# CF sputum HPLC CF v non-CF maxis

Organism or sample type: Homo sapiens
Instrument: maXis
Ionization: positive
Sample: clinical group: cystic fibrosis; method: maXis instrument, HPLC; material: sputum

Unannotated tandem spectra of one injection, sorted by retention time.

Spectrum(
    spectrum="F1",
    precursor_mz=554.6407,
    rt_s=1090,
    peaks=[(230.077,1000),(202.082,465),(343.161,373),(229.155,194),(184.072,171),(388.191,155),(315.169,150),(517.305,148),(185.056,123),(231.080,118),(120.082,117),(281.111,110),(242.149,101),(284.122,99)]
)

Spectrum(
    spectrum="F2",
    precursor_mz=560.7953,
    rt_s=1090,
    peaks=[(380.145,1000),(132.102,938),(223.107,816),(120.082,542),(251.103,539),(231.168,491),(381.147,426),(398.167,331),(316.149,308),(186.086,237),(215.141,237),(242.147,231),(243.132,228),(493.234,225)]
)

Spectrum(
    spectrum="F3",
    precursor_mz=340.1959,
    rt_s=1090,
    peaks=[(116.071,1000),(197.129,336),(120.079,215),(183.114,182),(129.068,115),(117.074,105),(132.101,103),(103.054,100),(198.128,96),(216.115,86),(121.084,82),(239.136,79),(130.064,72),(125.019,70)]
)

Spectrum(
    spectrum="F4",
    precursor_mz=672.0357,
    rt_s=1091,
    peaks=[(263.139,1000),(323.171,515),(264.143,255),(457.268,233),(120.081,193),(215.142,123),(277.118,116),(212.141,113),(324.174,99),(252.136,95),(441.277,89),(287.147,85),(579.288,84),(229.157,75)]
)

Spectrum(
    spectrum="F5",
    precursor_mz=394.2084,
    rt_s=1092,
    peaks=[(201.124,1000),(120.081,399),(156.101,318),(141.102,192),(184.097,174),(202.127,162),(166.086,148),(183.113,128),(173.093,98),(195.081,97),(136.078,90),(110.073,83),(212.089,83),(103.057,74)]
)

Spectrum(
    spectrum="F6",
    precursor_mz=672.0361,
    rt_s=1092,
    peaks=[(263.139,1000),(323.173,322),(457.262,239),(264.142,190),(212.139,126),(229.155,120),(215.135,107),(324.172,101),(136.074,89),(656.399,81),(203.104,78),(243.132,77),(295.177,76),(424.261,72)]
)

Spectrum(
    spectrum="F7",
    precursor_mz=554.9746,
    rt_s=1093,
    peaks=[(230.077,1000),(343.162,390),(202.082,300),(184.072,209),(325.152,196),(229.154,189),(120.080,162),(298.140,157),(281.114,156),(344.162,140),(201.122,138),(185.055,131),(229.118,107),(242.147,99)]
)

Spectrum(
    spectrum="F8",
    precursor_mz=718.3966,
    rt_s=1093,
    peaks=[(263.139,1000),(343.163,515),(428.250,405),(264.144,186),(456.244,170),(229.155,156),(229.118,151),(429.250,146),(344.164,130),(278.112,125),(391.197,114),(457.247,91),(298.143,75),(215.140,71)]
)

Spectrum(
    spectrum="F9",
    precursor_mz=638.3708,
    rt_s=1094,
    peaks=[(187.109,1000),(339.167,509),(311.169,491),(120.081,375),(219.150,326),(263.140,292),(247.147,249),(188.113,234),(199.108,190),(340.166,147),(300.157,144),(136.075,132),(424.254,130),(229.155,118)]
)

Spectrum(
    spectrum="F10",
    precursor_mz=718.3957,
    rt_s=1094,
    peaks=[(263.139,1000),(343.161,640),(428.249,413),(264.142,212),(456.243,177),(229.153,145),(344.163,141),(391.198,122),(429.258,114),(200.139,113),(279.137,89),(212.146,72),(229.117,67),(415.230,62)]
)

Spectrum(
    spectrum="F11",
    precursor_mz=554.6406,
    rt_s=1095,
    peaks=[(230.077,1000),(202.084,516),(343.159,350),(229.155,294),(325.151,271),(215.140,236),(102.056,230),(129.102,207),(438.242,204),(298.160,201),(201.124,195),(120.082,189),(184.073,181),(212.062,178)]
)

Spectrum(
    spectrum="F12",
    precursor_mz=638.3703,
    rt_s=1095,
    peaks=[(187.107,1000),(339.165,564),(263.139,424),(120.080,366),(311.171,358),(219.149,297),(247.144,277),(215.139,175),(229.152,115),(220.153,107),(159.091,102),(340.166,101),(243.132,98),(312.176,95)]
)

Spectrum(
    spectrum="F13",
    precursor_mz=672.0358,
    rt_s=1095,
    peaks=[(263.137,1000),(323.170,506),(544.298,286),(215.138,269),(431.211,241),(264.144,182),(229.156,177),(656.400,131),(392.180,129),(212.140,116),(120.080,114),(328.199,114),(299.167,110),(132.103,104)]
)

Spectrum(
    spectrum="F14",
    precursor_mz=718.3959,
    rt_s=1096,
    peaks=[(263.139,1000),(343.162,587),(428.248,253),(264.142,156),(456.246,156),(344.161,139),(229.117,122),(429.256,110),(201.124,95),(391.199,87),(411.216,86),(245.076,80),(166.082,77),(229.152,74)]
)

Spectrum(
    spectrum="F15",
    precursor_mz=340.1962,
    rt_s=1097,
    peaks=[(116.072,1000),(197.129,405),(120.083,247),(183.109,143),(183.129,136),(171.077,133),(171.113,133),(129.067,125),(132.101,111),(304.097,111),(102.054,100),(143.075,97),(281.055,97),(200.992,93)]
)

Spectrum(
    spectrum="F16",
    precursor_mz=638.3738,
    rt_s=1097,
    peaks=[(187.108,1000),(247.143,523),(263.140,381),(452.250,303),(219.148,265),(229.156,172),(460.257,172),(304.147,166),(424.254,161),(339.165,139),(453.254,127),(248.147,121),(120.081,114),(118.085,107)]
)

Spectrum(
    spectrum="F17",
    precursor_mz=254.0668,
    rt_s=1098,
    peaks=[(108.045,1000),(92.049,223),(93.057,190),(156.012,172),(160.090,120),(99.053,93),(146.070,93),(99.004,78),(147.080,78),(129.104,75),(171.053,75),(148.088,72),(155.015,72),(190.125,72)]
)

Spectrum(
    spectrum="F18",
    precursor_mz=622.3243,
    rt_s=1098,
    peaks=[(245.077,1000),(358.161,777),(215.140,194),(229.119,171),(136.076,161),(312.156,139),(246.078,136),(120.082,117),(213.161,96),(340.151,94),(457.228,93),(159.091,91),(265.158,91),(359.163,91)]
)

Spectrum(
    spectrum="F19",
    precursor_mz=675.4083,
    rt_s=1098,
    peaks=[(318.130,1000),(431.213,873),(300.118,741),(263.139,476),(243.132,468),(120.082,397),(544.301,359),(136.075,308),(227.172,292),(323.170,273),(189.088,260),(245.185,257),(171.078,224),(319.130,224)]
)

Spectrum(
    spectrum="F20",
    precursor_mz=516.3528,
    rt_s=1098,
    peaks=[(215.140,1000),(171.112,865),(143.118,756),(187.144,571),(120.080,544),(233.152,509),(284.195,306),(173.127,247),(132.102,241),(201.124,238),(136.076,229),(155.081,221),(346.233,194),(234.155,185)]
)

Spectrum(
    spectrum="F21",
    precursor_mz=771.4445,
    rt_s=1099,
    peaks=[(229.153,1000),(430.193,552),(228.134,516),(412.180,439),(543.278,417),(526.266,322),(525.266,320),(515.286,295),(120.081,279),(572.220,216),(388.099,196),(413.165,196),(342.234,187),(501.187,176)]
)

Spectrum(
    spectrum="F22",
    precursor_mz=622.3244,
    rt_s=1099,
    peaks=[(245.076,1000),(358.161,777),(120.082,255),(312.154,235),(159.092,198),(330.161,178),(185.165,172),(265.155,167),(217.081,152),(359.163,146),(213.161,122),(129.101,121),(215.136,107),(229.152,107)]
)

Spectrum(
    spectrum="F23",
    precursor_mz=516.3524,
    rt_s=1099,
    peaks=[(215.138,1000),(171.112,887),(143.117,880),(187.146,640),(233.149,640),(120.082,578),(284.195,433),(173.128,375),(136.075,364),(172.114,331),(225.123,298),(118.087,244),(328.223,236),(201.121,225)]
)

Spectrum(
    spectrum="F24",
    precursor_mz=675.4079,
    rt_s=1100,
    peaks=[(431.212,1000),(318.130,723),(300.117,559),(263.139,365),(120.081,327),(245.186,319),(243.137,297),(229.117,293),(136.075,281),(215.139,281),(311.173,278),(129.101,259),(171.077,251),(229.155,247)]
)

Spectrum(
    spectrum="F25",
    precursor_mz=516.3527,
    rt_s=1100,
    peaks=[(233.151,1000),(143.117,983),(171.112,807),(215.139,734),(187.143,412),(120.080,409),(227.138,296),(129.103,292),(284.196,233),(201.122,209),(285.199,206),(197.129,199),(132.100,196),(173.127,196)]
)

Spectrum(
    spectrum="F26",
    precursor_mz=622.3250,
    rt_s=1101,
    peaks=[(245.077,1000),(358.159,923),(120.082,285),(340.150,223),(229.153,211),(226.118,192),(235.111,177),(227.067,157),(265.153,147),(229.118,138),(429.233,136),(215.140,130),(166.084,128),(312.153,128)]
)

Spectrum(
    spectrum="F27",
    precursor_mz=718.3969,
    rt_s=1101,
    peaks=[(263.139,1000),(392.177,299),(264.145,281),(229.155,141),(554.217,131),(456.244,112),(229.118,110),(393.181,100),(227.101,96),(550.253,96),(219.133,86),(359.173,82),(378.204,78),(323.173,76)]
)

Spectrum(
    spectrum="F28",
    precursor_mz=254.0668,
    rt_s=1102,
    peaks=[(108.045,1000),(92.049,383),(156.010,368),(99.055,188),(157.016,165),(107.061,153),(109.048,138),(146.073,130),(93.057,123),(160.084,123),(128.982,115),(105.047,111),(113.001,107),(144.076,107)]
)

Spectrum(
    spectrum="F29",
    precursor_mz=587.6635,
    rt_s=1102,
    peaks=[(214.119,1000),(329.147,742),(229.155,584),(355.238,536),(585.397,436),(186.124,403),(243.137,335),(344.144,323),(197.089,290),(457.231,290),(342.207,286),(230.079,282),(468.315,278),(356.219,250)]
)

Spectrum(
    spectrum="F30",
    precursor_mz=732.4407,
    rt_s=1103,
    peaks=[(415.255,1000),(517.276,828),(362.207,589),(298.174,488),(370.209,475),(518.275,448),(215.139,418),(489.278,393),(242.149,361),(120.081,284),(387.166,259),(318.181,256),(216.142,234),(416.255,234)]
)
